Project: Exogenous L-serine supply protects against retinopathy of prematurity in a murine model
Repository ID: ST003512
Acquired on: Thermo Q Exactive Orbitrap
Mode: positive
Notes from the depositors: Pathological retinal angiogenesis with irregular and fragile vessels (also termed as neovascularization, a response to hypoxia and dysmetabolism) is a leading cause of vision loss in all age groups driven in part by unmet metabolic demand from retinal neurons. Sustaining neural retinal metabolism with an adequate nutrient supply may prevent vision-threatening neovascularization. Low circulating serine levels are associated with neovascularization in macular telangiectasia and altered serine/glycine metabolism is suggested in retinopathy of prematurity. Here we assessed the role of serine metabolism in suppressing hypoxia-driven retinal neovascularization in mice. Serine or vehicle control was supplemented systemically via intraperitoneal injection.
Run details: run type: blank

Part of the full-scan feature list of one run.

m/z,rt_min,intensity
159.0623,7.51,4.7e4
101.0600,7.51,2.5e4
83.0496,7.51,2.1e4
279.0860,7.51,9.6e3
235.1684,7.51,7.5e3
345.0966,7.51,7.2e3
224.1636,7.51,6.1e3
473.3193,7.51,6.1e3
152.9480,7.51,6.0e3
236.9154,7.53,3.1e4
140.0104,7.55,6.0e3
235.0599,7.57,3.6e4
122.0582,7.57,9.7e3
244.1898,7.57,8.0e3
152.0702,7.57,6.6e3
388.3408,7.60,7.2e3
183.1010,7.60,7.1e3
152.1065,7.60,6.8e3
228.0970,7.62,1.5e4
227.0112,7.62,1.4e4
247.1656,7.62,1.1e4
124.1119,7.62,7.6e3
84.6892,7.62,7.2e3
189.0726,7.64,3.1e4
191.1100,7.64,1.8e4
191.0538,7.64,1.8e4
283.0442,7.64,6.7e3
204.0136,7.64,6.6e3
127.0752,7.64,6.6e3
159.0467,7.66,8.0e3
198.1845,7.66,7.4e3
259.1895,7.66,6.7e3
144.9507,7.69,4.0e4
127.0725,7.71,4.8e4
146.9481,7.71,1.9e4
122.1060,7.71,1.4e4
138.0425,7.71,1.4e4
238.9137,7.71,6.9e3
123.0798,7.71,6.7e3
145.0139,7.73,3.9e4
122.0079,7.73,6.8e3
134.1172,7.76,7.1e3
160.0963,7.78,9.2e3
155.1538,7.80,3.9e4
209.0912,7.80,1.6e4
159.0272,7.82,2.2e4
146.9472,7.82,2.0e4
270.0903,7.82,9.8e3
196.8836,7.82,7.7e3
179.9772,7.82,7.6e3
308.0400,7.82,6.2e3
263.1091,7.85,1.2e4
139.0751,7.85,7.0e3
105.0700,7.85,6.4e3
318.9376,7.85,6.3e3
163.0384,7.87,9.2e3
225.1954,7.87,6.1e3
187.1434,7.87,6.0e3
213.0725,7.90,7.1e3
140.0339,7.90,7.0e3
144.9497,7.92,4.3e4
75.0558,7.92,3.4e4
141.0655,7.92,2.5e4
750.5606,7.92,2.1e4
116.0818,7.92,1.1e4
99.0668,7.92,8.7e3
326.8427,7.94,1.2e4
113.0459,7.94,8.5e3
148.0599,7.94,6.0e3
187.1071,7.94,5.9e3
339.3439,7.97,1.4e4
145.0141,7.99,3.9e4
206.0240,7.99,3.2e4
373.1198,7.99,9.2e3
721.6429,7.99,6.4e3
212.1636,7.99,6.0e3
323.0004,8.01,1.6e4
92.1106,8.01,1.0e4
184.0598,8.01,5.9e3
371.1615,8.03,1.2e4
328.1591,8.03,6.9e3
129.0544,8.03,6.6e3
276.1068,8.03,6.1e3
139.1188,8.06,2.6e4
167.0365,8.06,6.1e3
273.0598,8.06,5.9e3
87.1002,8.08,6.2e3
137.0682,8.15,1.3e4
152.1065,8.15,7.1e3
286.0409,8.15,6.9e3
78.3593,8.15,6.5e3
204.1224,8.15,6.4e3
244.1899,8.15,6.4e3
252.9962,8.15,6.1e3
252.1253,8.15,5.9e3
115.0866,8.17,5.2e4
294.8761,8.17,7.2e3
169.0853,8.17,6.6e3
148.0964,8.19,1.6e4
240.0000,8.19,1.2e4
274.2730,8.19,6.6e3
316.2836,8.19,6.2e3
204.0136,8.19,6.0e3
146.9475,8.22,1.9e4
150.0545,8.22,6.5e3
209.1528,8.24,6.1e3
267.1079,8.26,1.6e4
123.0801,8.26,6.7e3
258.9458,8.26,6.3e3
142.0496,8.28,9.0e3
269.1063,8.28,7.8e3
218.1379,8.28,7.7e3
382.8757,8.28,7.3e3
309.2260,8.28,7.3e3
78.9847,8.28,6.6e3
259.1895,8.28,6.1e3
231.0463,8.31,1.4e4
144.0652,8.31,1.0e4
203.0518,8.31,8.6e3
208.1172,8.31,7.8e3
96.9955,8.31,5.9e3
324.8445,8.33,2.5e4
147.9769,8.33,1.5e4
111.1169,8.33,7.9e3
172.1690,8.33,7.0e3
447.3949,8.33,6.3e3
133.0757,8.33,6.3e3
429.1468,8.33,6.1e3
243.0522,8.35,4.7e4
145.0132,8.35,4.6e4
230.0528,8.35,2.9e4
265.0339,8.35,1.2e4
165.0592,8.35,6.3e3
190.0766,8.35,6.3e3
225.1953,8.35,6.2e3
279.2309,8.35,6.0e3
249.0601,8.37,2.3e4
188.1166,8.37,9.0e3
117.0573,8.37,7.2e3
221.8640,8.37,6.5e3
114.1133,8.37,6.4e3
283.0735,8.37,6.1e3
273.0597,8.37,5.9e3
84.0448,8.40,4.9e4
144.0806,8.40,4.2e4
153.9986,8.40,3.9e4
122.0572,8.40,1.2e4
159.0912,8.42,4.0e4
169.0716,8.42,2.8e4
132.0805,8.42,2.3e4
170.0595,8.42,1.7e4
143.0726,8.42,6.6e3
115.0543,8.42,6.3e3
130.0497,8.44,4.6e4
130.0649,8.44,1.3e4
145.0492,8.44,1.2e4
204.1224,8.44,6.6e3
229.1427,8.44,6.6e3
188.1274,8.47,4.2e4
202.9256,8.47,7.5e3
141.1020,8.47,6.3e3
115.9641,8.49,1.2e4
167.9859,8.49,8.1e3
226.9029,8.49,7.9e3
123.0802,8.49,7.8e3
209.0122,8.51,2.6e4
208.9337,8.51,2.3e4
121.0107,8.51,1.0e4
210.9291,8.51,9.6e3
202.9629,8.51,9.4e3
78.3583,8.51,7.2e3
178.9856,8.53,4.8e4
214.9830,8.53,3.5e4
139.1188,8.53,3.1e4
141.9831,8.53,3.0e4
156.9902,8.53,2.7e4
164.9701,8.53,2.2e4
194.9966,8.53,2.0e4
180.9811,8.53,1.8e4
230.9155,8.53,1.4e4
216.9785,8.53,1.4e4
230.9569,8.53,1.2e4
184.0009,8.53,8.7e3
169.0013,8.53,7.4e3
170.1534,8.53,6.4e3
167.0365,8.53,6.1e3
186.9519,8.56,2.3e4
165.9903,8.56,1.9e4
200.9674,8.56,1.8e4
224.9075,8.56,1.7e4
184.0632,8.56,1.4e4
222.9493,8.56,1.4e4
188.9473,8.56,9.8e3
181.0138,8.56,9.6e3
246.8895,8.56,8.0e3
144.9495,8.58,3.5e4
92.1106,8.58,1.9e4
166.9655,8.58,1.0e4
158.9855,8.58,9.4e3
110.0601,8.58,7.0e3
